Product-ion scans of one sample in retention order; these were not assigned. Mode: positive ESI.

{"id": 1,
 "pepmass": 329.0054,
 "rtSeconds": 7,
 "mzs": [80.9730, 88.1109, 98.9846, 102.1284, 162.9253, 174.9909, 176.9886, 209.0342, 247.0080, 250.9986, 252.9975, 268.9305, 270.1306, 294.2080, 312.1521, 329.0041],
 "intensities": [4, 5, 100, 5, 4, 37, 19, 2, 3, 18, 37, 5, 4, 3, 2, 94]}

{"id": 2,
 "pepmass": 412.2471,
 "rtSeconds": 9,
 "mzs": [55.0582, 83.0878, 88.1135, 100.1127, 102.1308, 149.0226, 154.9312, 307.9268, 325.2172, 325.2845, 325.3081, 333.8675, 351.9125, 351.9311, 351.9986, 393.8040, 395.2380, 412.2470],
 "intensities": [3, 6, 14, 62, 3, 1, 1, 2, 3, 11, 1, 2, 2, 2, 3, 2, 3, 100]}

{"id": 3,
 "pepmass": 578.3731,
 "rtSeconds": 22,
 "mzs": [103.0742, 133.0864, 136.9381, 147.1011, 177.1123, 218.9429, 300.9509, 314.9821, 316.9144, 332.1122, 332.9037, 341.1096, 398.9207, 480.9266, 518.0393, 518.2015, 561.3505, 578.3705],
 "intensities": [1, 3, 3, 1, 2, 3, 4, 1, 4, 2, 2, 2, 4, 5, 2, 1, 13, 100]}

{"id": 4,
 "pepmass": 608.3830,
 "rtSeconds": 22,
 "mzs": [133.0815, 219.0494, 316.9013, 316.9277, 332.0672, 346.1756, 346.1920, 352.1053, 361.9639, 444.0561, 492.1871, 510.2162, 526.2699, 548.1624, 548.2097, 591.3380, 591.3695, 608.3806],
 "intensities": [4, 3, 4, 3, 3, 9, 9, 5, 6, 4, 5, 6, 4, 6, 17, 38, 16, 100]}

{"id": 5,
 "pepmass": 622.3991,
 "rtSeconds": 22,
 "mzs": [136.9392, 218.9445, 278.9080, 294.8702, 294.9219, 344.9756, 360.8825, 360.9480, 360.9795, 376.9311, 442.8925, 458.9204, 524.9438, 540.8424, 540.9252, 540.9395, 605.3778, 622.3976],
 "intensities": [2, 2, 2, 5, 4, 2, 2, 7, 3, 13, 3, 4, 4, 2, 3, 3, 10, 100]}

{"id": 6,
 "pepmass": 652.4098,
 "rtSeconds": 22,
 "mzs": [136.9410, 177.1121, 292.8769, 294.9211, 308.9193, 376.9383, 406.9486, 412.9555, 456.8830, 488.8892, 554.8456, 570.9848, 575.1982, 591.9972, 592.9247, 635.3601, 635.3943, 652.4174],
 "intensities": [9, 7, 11, 6, 7, 6, 6, 6, 11, 7, 12, 7, 7, 7, 13, 10, 21, 100]}

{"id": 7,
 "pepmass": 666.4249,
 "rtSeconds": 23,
 "mzs": [155.0688, 166.9441, 218.9491, 369.3453, 456.8831, 486.2152, 486.9002, 568.8918, 568.9081, 605.2923, 606.1972, 606.8125, 606.8609, 607.1828, 649.3033, 649.4029, 664.3511, 666.4215],
 "intensities": [3, 4, 3, 3, 5, 2, 2, 3, 7, 7, 5, 3, 4, 3, 61, 7, 3, 100]}

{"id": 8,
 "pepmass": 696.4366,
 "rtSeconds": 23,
 "mzs": [133.0918, 136.9521, 166.9451, 276.9104, 278.8773, 292.8906, 382.9424, 433.0022, 456.8776, 458.1313, 516.8658, 532.8174, 532.8552, 532.8830, 546.9536, 576.1261, 636.9318, 696.4288],
 "intensities": [8, 4, 4, 7, 5, 4, 9, 13, 7, 7, 4, 11, 4, 5, 7, 4, 6, 100]}

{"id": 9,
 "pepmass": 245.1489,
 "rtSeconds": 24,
 "mzs": [55.0578, 61.0418, 69.0721, 69.9864, 80.9508, 111.1184, 132.1402, 139.1108, 156.1389, 157.1218, 184.1311, 185.1124, 199.1383, 199.1496, 227.1386, 227.1805, 227.1954, 228.1601],
 "intensities": [8, 32, 47, 10, 12, 29, 9, 100, 22, 31, 14, 11, 16, 12, 74, 9, 12, 12]}

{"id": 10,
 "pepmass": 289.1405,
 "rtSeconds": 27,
 "mzs": [96.0872, 187.0832, 192.9910, 197.1157, 197.1552, 197.1691, 199.0435, 212.0935, 229.0963, 244.9612, 248.1014, 248.1363, 254.1875, 254.9531, 255.1255, 270.9819, 271.1481, 289.1383],
 "intensities": [1, 5, 4, 3, 5, 3, 2, 6, 7, 4, 5, 4, 4, 2, 6, 4, 3, 100]}

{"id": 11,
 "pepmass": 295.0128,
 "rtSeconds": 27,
 "mzs": [116.9654, 149.0280, 157.0504, 174.8852, 174.9076, 179.0997, 195.0337, 196.8710, 207.0964, 221.1136, 235.1105, 237.0901, 239.1348, 249.1456, 249.2177, 277.1351, 277.1512, 295.0150],
 "intensities": [7, 6, 7, 11, 7, 9, 33, 12, 10, 19, 11, 19, 16, 26, 16, 9, 17, 100]}

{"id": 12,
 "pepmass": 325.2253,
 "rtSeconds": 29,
 "mzs": [88.1138, 98.9770, 156.1398, 176.9952, 195.0035, 195.0094, 208.1707, 224.1072, 226.1890, 238.1186, 265.0063, 265.0697, 265.0910, 265.1227, 265.1458, 283.0951, 307.0764, 308.2242],
 "intensities": [100, 26, 19, 40, 27, 17, 29, 15, 15, 83, 16, 37, 56, 54, 28, 15, 39, 50]}

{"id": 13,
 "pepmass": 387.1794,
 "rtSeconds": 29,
 "mzs": [105.0719, 121.0625, 160.8954, 161.0128, 173.1277, 228.1994, 267.1216, 270.2383, 283.0942, 325.1001, 326.9661, 327.0659, 327.1574, 327.3093, 342.9140, 343.1140, 369.0695, 387.1776],
 "intensities": [35, 5, 4, 4, 7, 5, 8, 7, 16, 8, 22, 5, 8, 5, 4, 7, 17, 100]}

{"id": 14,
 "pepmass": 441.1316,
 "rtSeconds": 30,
 "mzs": [88.1116, 209.9788, 251.0122, 298.0708, 321.0730, 321.0924, 327.9592, 327.9739, 352.9854, 381.0436, 381.1602, 381.2704, 400.1812, 423.0636, 423.0874, 423.2059, 441.1320],
 "intensities": [3, 3, 4, 6, 3, 12, 3, 9, 1, 4, 4, 4, 6, 8, 8, 3, 100]}

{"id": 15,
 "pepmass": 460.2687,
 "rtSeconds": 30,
 "mzs": [91.0555, 107.0849, 119.0856, 129.0541, 133.0638, 135.0795, 281.1367, 298.0763, 397.1994, 400.1801, 415.2091, 460.2670],
 "intensities": [1, 2, 33, 1, 1, 10, 7, 2, 2, 1, 53, 100]}

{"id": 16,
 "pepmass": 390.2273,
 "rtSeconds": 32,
 "mzs": [88.1158, 111.0434, 119.0514, 199.1259, 257.1187, 348.9930, 358.2023, 372.2145, 373.1509, 373.1677, 373.2713, 390.2282],
 "intensities": [8, 1, 6, 1, 2, 1, 1, 32, 6, 1, 1, 100]}

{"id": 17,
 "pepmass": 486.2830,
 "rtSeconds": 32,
 "mzs": [55.0623, 83.0892, 88.1096, 100.1127, 265.0882, 388.9594, 401.0283, 451.3279, 486.2788],
 "intensities": [1, 3, 3, 12, 1, 10, 3, 2, 100]}

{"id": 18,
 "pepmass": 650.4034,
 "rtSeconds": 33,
 "mzs": [119.0866, 203.1406, 219.1740, 236.1246, 281.1407, 415.2112, 432.2390, 437.1893, 650.3984],
 "intensities": [6, 3, 71, 2, 2, 22, 4, 5, 100]}

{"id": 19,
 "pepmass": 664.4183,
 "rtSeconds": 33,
 "mzs": [119.0849, 217.1560, 233.1895, 250.1817, 415.2125, 432.2323, 437.1891, 438.1981, 664.4193],
 "intensities": [3, 2, 100, 2, 19, 3, 18, 3, 95]}

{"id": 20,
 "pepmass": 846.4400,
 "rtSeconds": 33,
 "mzs": [119.0859, 135.0804, 281.1383, 415.2100, 432.2366, 846.4374],
 "intensities": [11, 3, 7, 100, 43, 21]}

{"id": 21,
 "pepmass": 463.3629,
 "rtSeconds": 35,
 "mzs": [88.1138, 119.0872, 120.0865, 135.0857, 271.2010, 282.1429, 284.1426, 285.1738, 289.2052, 342.0261, 347.2613, 376.2591, 418.2179, 445.2703, 445.3001, 446.2918, 463.3612],
 "intensities": [16, 2, 2, 1, 3, 1, 1, 1, 1, 1, 1, 2, 7, 1, 1, 1, 100]}

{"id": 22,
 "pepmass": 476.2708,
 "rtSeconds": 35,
 "mzs": [59.0628, 60.0646, 60.0868, 100.1148, 101.1114, 119.0866, 133.0621, 135.0847, 234.8958, 356.0776, 377.2461, 377.2667, 415.2190, 417.2151, 441.2884, 459.2195, 459.3692, 476.2717],
 "intensities": [6, 3, 1, 1, 1, 8, 1, 3, 2, 1, 6, 11, 4, 14, 7, 3, 3, 100]}

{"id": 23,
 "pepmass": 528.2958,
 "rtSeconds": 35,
 "mzs": [69.0355, 113.1104, 114.0668, 114.0871, 119.0835, 135.0831, 206.0127, 260.0189, 281.1315, 295.1073, 334.0557, 394.0743, 415.2090, 468.1362, 468.1527, 468.1899, 493.3557, 528.2928],
 "intensities": [2, 2, 4, 9, 26, 11, 3, 3, 11, 2, 2, 8, 77, 9, 4, 3, 4, 100]}

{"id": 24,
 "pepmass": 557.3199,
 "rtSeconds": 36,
 "mzs": [84.0903, 143.1195, 143.1528, 229.0574, 371.2179, 372.2438, 437.1916, 495.1396, 497.1411, 497.1887, 497.2073, 497.2523, 557.3268],
 "intensities": [2, 37, 100, 4, 3, 7, 35, 4, 5, 3, 3, 4, 46]}

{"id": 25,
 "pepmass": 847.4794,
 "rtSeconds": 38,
 "mzs": [119.0860, 120.0892, 135.0806, 281.1379, 282.1411, 295.1173, 415.2114, 416.2153, 432.2379, 433.2416],
 "intensities": [17, 4, 5, 8, 3, 2, 100, 98, 45, 46]}

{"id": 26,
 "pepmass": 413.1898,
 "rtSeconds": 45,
 "mzs": [83.0497, 88.1144, 100.1132, 105.0704, 119.0871, 129.0543, 133.0653, 135.0828, 151.0712, 263.1277, 279.1226, 293.1755, 307.1321, 329.9667, 353.2286, 395.1855, 396.2530, 396.3193],
 "intensities": [2, 6, 3, 6, 4, 5, 100, 3, 4, 22, 77, 5, 3, 2, 3, 9, 3, 3]}

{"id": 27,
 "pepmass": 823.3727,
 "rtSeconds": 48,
 "mzs": [409.1714, 437.1931, 787.3149, 823.3797],
 "intensities": [18, 100, 2, 45]}

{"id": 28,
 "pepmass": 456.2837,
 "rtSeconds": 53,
 "mzs": [59.0631, 88.0780, 88.1134, 100.1130, 102.1249, 263.1246, 291.9619, 344.9368, 356.9796, 358.9579, 371.1672, 396.2088, 396.2661, 397.2053, 421.3117, 439.2242, 439.3271, 456.2866],
 "intensities": [2, 1, 32, 1, 1, 1, 1, 3, 1, 2, 2, 1, 1, 1, 2, 2, 1, 100]}

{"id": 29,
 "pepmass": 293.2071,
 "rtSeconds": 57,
 "mzs": [88.1141, 102.1272, 149.0760, 153.0886, 172.9871, 191.0974, 192.0976, 210.1568, 233.0609, 237.1183, 251.1483, 293.2054],
 "intensities": [3, 18, 1, 2, 8, 3, 7, 16, 17, 15, 2, 100]}

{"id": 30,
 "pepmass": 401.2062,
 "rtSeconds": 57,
 "mzs": [59.0628, 88.1130, 89.1170, 203.0969, 214.9556, 238.1661, 252.9465, 268.9756, 272.1537, 296.9587, 312.9416, 326.9472, 326.9695, 341.0805, 341.2062, 383.2328, 384.2849, 401.2093],
 "intensities": [79, 11, 7, 6, 11, 6, 16, 6, 6, 29, 5, 7, 8, 7, 8, 13, 6, 100]}

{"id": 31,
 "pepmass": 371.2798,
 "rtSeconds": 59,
 "mzs": [59.0631, 129.0614, 175.0168, 175.0319, 207.0309, 251.1023, 259.0756, 267.0006, 268.2634, 268.9708, 279.2333, 294.2061, 311.0666, 315.1310, 315.1587, 353.2150, 353.2489, 353.2681],
 "intensities": [37, 13, 41, 11, 11, 9, 18, 10, 100, 17, 10, 8, 10, 51, 8, 11, 8, 11]}

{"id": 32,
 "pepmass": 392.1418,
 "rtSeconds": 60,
 "mzs": [149.0226, 150.0267, 192.9775, 236.9500, 252.9471, 252.9830, 254.9562, 254.9986, 268.9775, 270.9885, 271.9382, 273.0082, 297.0527, 313.0356, 315.0565, 327.9703, 357.0952, 357.2959],
 "intensities": [7, 4, 4, 8, 9, 100, 4, 34, 61, 14, 17, 10, 3, 3, 21, 3, 6, 5]}

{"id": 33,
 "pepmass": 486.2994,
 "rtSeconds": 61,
 "mzs": [88.1140, 89.1158, 149.0259, 199.0743, 217.0878, 231.1803, 235.0897, 263.1280, 297.0381, 365.1461, 383.1051, 386.9593, 388.9722, 399.2607, 415.3440, 433.3662, 469.1843, 469.2411],
 "intensities": [68, 7, 14, 9, 5, 3, 9, 5, 4, 4, 33, 13, 11, 6, 8, 10, 100, 5]}

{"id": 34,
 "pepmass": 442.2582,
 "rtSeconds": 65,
 "mzs": [69.0350, 83.0540, 102.1301, 111.0415, 119.0848, 133.0662, 135.0816, 207.0999, 263.1267, 397.2005, 442.2624],
 "intensities": [4, 2, 3, 2, 15, 3, 5, 4, 95, 100, 62]}

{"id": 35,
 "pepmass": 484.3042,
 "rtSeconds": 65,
 "mzs": [88.0792, 88.1134, 100.1092, 263.1257, 283.0591, 312.9572, 326.9685, 328.9633, 372.9945, 386.9399, 386.9645, 386.9805, 389.0055, 397.2025, 402.9751, 467.3486, 467.3691, 484.3048],
 "intensities": [8, 79, 3, 11, 3, 2, 6, 3, 2, 3, 4, 6, 2, 16, 4, 9, 4, 100]}

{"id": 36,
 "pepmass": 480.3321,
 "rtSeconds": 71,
 "mzs": [133.0850, 175.0968, 177.1131, 184.0709, 221.1382, 231.0807, 291.2475, 312.9853, 326.9693, 328.9512, 337.2684, 338.2714, 338.2893, 339.2757, 420.1911, 463.2154, 471.8295, 480.3273],
 "intensities": [9, 5, 8, 8, 8, 11, 5, 5, 16, 9, 6, 11, 9, 58, 23, 13, 28, 100]}

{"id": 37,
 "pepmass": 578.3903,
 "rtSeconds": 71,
 "mzs": [184.0732, 502.3294, 520.3386, 578.3877],
 "intensities": [32, 6, 100, 14]}

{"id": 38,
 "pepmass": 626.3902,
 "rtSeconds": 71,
 "mzs": [184.0727, 550.3289, 568.3380, 626.3896],
 "intensities": [13, 5, 100, 13]}

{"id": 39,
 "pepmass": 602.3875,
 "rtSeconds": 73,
 "mzs": [184.0730, 526.3264, 544.3378, 602.3901],
 "intensities": [15, 7, 100, 12]}

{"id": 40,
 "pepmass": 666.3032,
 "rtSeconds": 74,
 "mzs": [104.1059, 282.0407, 296.0598, 367.1928, 369.3675, 423.2125, 487.1843, 503.1848, 547.2098, 547.2648, 550.2635, 550.2983, 606.2842, 664.1703, 666.3056],
 "intensities": [3, 1, 1, 15, 1, 1, 1, 9, 3, 1, 11, 1, 36, 1, 100]}

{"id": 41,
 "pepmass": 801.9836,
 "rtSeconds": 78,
 "mzs": [104.1073, 184.0721, 483.2424, 484.2457, 502.3327, 503.1906, 520.3370, 521.3452, 542.3184, 543.3187, 544.3350, 551.3031, 566.3173, 568.3498, 639.1806, 742.2599, 801.9819],
 "intensities": [7, 11, 30, 3, 7, 4, 100, 10, 79, 13, 20, 2, 3, 4, 3, 3, 11]}

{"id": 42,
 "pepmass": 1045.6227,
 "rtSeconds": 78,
 "mzs": [184.0718, 502.3253, 520.3383, 526.3432, 544.3356, 568.3385, 1045.6254],
 "intensities": [3, 3, 100, 3, 23, 7, 78]}

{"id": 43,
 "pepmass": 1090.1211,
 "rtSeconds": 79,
 "mzs": [184.0734, 483.2439, 502.3378, 520.3353, 521.3370, 522.3450, 542.3168, 543.3347, 544.3342, 545.3491, 546.3435, 568.3397, 569.3369, 570.3312, 570.3537, 1063.6637, 1086.6694, 1090.1346],
 "intensities": [4, 2, 2, 9, 4, 4, 5, 2, 6, 4, 2, 4, 6, 2, 8, 6, 2, 100]}

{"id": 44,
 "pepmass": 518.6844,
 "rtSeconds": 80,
 "mzs": [104.1054, 146.9799, 184.0692, 313.2737, 319.1910, 455.1607, 455.2006, 456.1806, 456.1977, 459.2490, 473.1922, 473.2121],
 "intensities": [12, 33, 43, 14, 28, 17, 25, 25, 25, 100, 17, 26]}

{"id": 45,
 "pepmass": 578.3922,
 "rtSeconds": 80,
 "mzs": [104.1072, 184.0730, 502.3264, 520.3380, 578.3903],
 "intensities": [2, 13, 7, 100, 11]}

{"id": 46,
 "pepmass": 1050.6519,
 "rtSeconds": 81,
 "mzs": [104.1072, 184.0742, 483.2443, 502.3255, 520.3386, 521.3395, 522.3284, 534.3488, 542.3224, 544.3308, 548.2817, 790.9848, 1039.6685, 1040.6644, 1040.6956, 1047.7872, 1050.6511],
 "intensities": [1, 1, 1, 1, 10, 4, 1, 1, 3, 1, 1, 1, 16, 2, 1, 1, 100]}

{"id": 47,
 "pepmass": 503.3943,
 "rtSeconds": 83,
 "mzs": [89.0608, 121.0648, 133.0863, 165.0910, 247.2037, 248.2081, 270.2304, 288.2399, 291.2309, 292.2342, 331.2810, 359.2075, 360.2090, 361.2719, 362.2767, 442.2463, 485.2829, 486.3487],
 "intensities": [4, 5, 8, 5, 4, 5, 4, 4, 5, 11, 8, 13, 21, 9, 75, 4, 55, 100]}

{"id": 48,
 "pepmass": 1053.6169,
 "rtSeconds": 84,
 "mzs": [184.0751, 467.2818, 475.2222, 502.3192, 518.3297, 520.3390, 521.3533, 526.3671, 534.2918, 542.3208, 543.3189, 544.3347, 558.2913, 558.3206, 568.3317, 1039.6343, 1039.6870, 1045.6997],
 "intensities": [13, 14, 26, 18, 15, 88, 14, 12, 38, 100, 37, 26, 22, 15, 16, 13, 17, 14]}

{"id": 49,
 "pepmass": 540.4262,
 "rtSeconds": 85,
 "mzs": [100.1134, 104.1105, 184.0729, 319.2001, 326.9637, 326.9835, 343.1887, 385.2840, 400.9962, 441.3165, 456.1905, 479.1808, 497.1982, 502.3334, 503.3180, 504.3344, 510.7784, 540.4248],
 "intensities": [16, 4, 4, 2, 2, 3, 5, 2, 3, 2, 5, 43, 2, 4, 3, 6, 2, 100]}

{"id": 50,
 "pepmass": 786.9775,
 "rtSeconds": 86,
 "mzs": [104.1076, 184.0725, 337.2810, 455.1888, 502.3255, 502.3413, 518.3058, 520.3296, 520.3574, 527.3148, 539.3088, 539.8053, 542.3086, 558.2786, 558.2985, 559.2979, 727.3659, 786.9796],
 "intensities": [4, 4, 2, 4, 2, 1, 3, 1, 1, 4, 3, 1, 3, 1, 1, 2, 1, 100]}

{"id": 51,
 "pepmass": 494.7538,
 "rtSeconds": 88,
 "mzs": [104.1119, 184.0624, 184.0797, 313.9851, 434.3607, 476.3048, 477.2309],
 "intensities": [65, 65, 33, 28, 100, 70, 35]}

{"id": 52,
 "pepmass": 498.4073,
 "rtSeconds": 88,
 "mzs": [86.0982, 104.1083, 105.1115, 124.9988, 184.0730, 185.0761, 186.0773, 480.3337, 496.7554],
 "intensities": [3, 6, 2, 6, 100, 44, 34, 23, 2]}

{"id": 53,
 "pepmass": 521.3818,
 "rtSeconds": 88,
 "mzs": [86.0976, 104.1080, 105.1105, 125.0004, 184.0730, 185.0763, 338.2766, 444.2543, 503.3312, 519.6895],
 "intensities": [5, 21, 6, 6, 100, 28, 4, 3, 54, 5]}

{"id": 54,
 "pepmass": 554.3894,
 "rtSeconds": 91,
 "mzs": [104.1082, 184.0737, 478.3262, 496.3396, 554.3909],
 "intensities": [2, 18, 7, 100, 12]}

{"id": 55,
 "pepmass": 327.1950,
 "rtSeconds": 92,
 "mzs": [91.0563, 98.9846, 103.0422, 115.0543, 117.0710, 119.0868, 133.0650, 147.0840, 174.9933, 207.1038, 220.1229, 235.1508, 253.1582, 327.1927],
 "intensities": [4, 6, 4, 2, 3, 100, 3, 4, 4, 7, 4, 5, 2, 8]}

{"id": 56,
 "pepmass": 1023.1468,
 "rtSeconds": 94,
 "mzs": [104.1105, 460.2552, 478.3316, 496.3337, 496.3720, 497.3519, 510.3477, 518.3041, 518.3372, 520.3339, 528.3546, 536.2986, 546.3669, 926.4833, 950.5322, 991.6639, 991.7102, 1023.1432],
 "intensities": [3, 3, 3, 38, 2, 6, 6, 8, 2, 3, 3, 3, 4, 2, 5, 39, 6, 100]}

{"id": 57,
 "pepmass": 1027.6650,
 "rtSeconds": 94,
 "mzs": [104.1067, 459.2414, 496.3422, 497.3426, 518.3239, 519.3294, 546.3326, 546.3615, 779.9943, 967.4996, 991.6682, 992.6720, 992.6922, 1013.6422, 1014.6474, 1015.6494, 1015.6768, 1027.6606],
 "intensities": [1, 3, 11, 2, 9, 3, 1, 3, 3, 2, 17, 2, 3, 21, 8, 1, 5, 100]}

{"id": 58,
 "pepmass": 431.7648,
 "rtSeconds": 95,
 "mzs": [181.0267, 184.0720, 192.9598, 240.0971, 295.2001, 367.1718, 367.1940, 431.7635],
 "intensities": [8, 21, 3, 16, 18, 4, 100, 81]}

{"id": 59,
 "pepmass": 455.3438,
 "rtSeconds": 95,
 "mzs": [59.0634, 282.2705, 283.2818, 313.2749, 314.2769, 394.2495, 437.2851, 455.3446],
 "intensities": [5, 3, 11, 16, 100, 8, 28, 44]}

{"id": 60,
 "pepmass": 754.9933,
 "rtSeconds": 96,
 "mzs": [104.1083, 184.0738, 459.2473, 460.2470, 478.3289, 496.3365, 497.3372, 510.3464, 518.3190, 519.3219, 754.9883],
 "intensities": [5, 8, 21, 3, 9, 81, 8, 3, 100, 12, 42]}

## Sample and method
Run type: pooled QC
Study: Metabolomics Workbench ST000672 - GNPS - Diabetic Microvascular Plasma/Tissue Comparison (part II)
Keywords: Metabolomics Workbench, ST000672, MS analysis
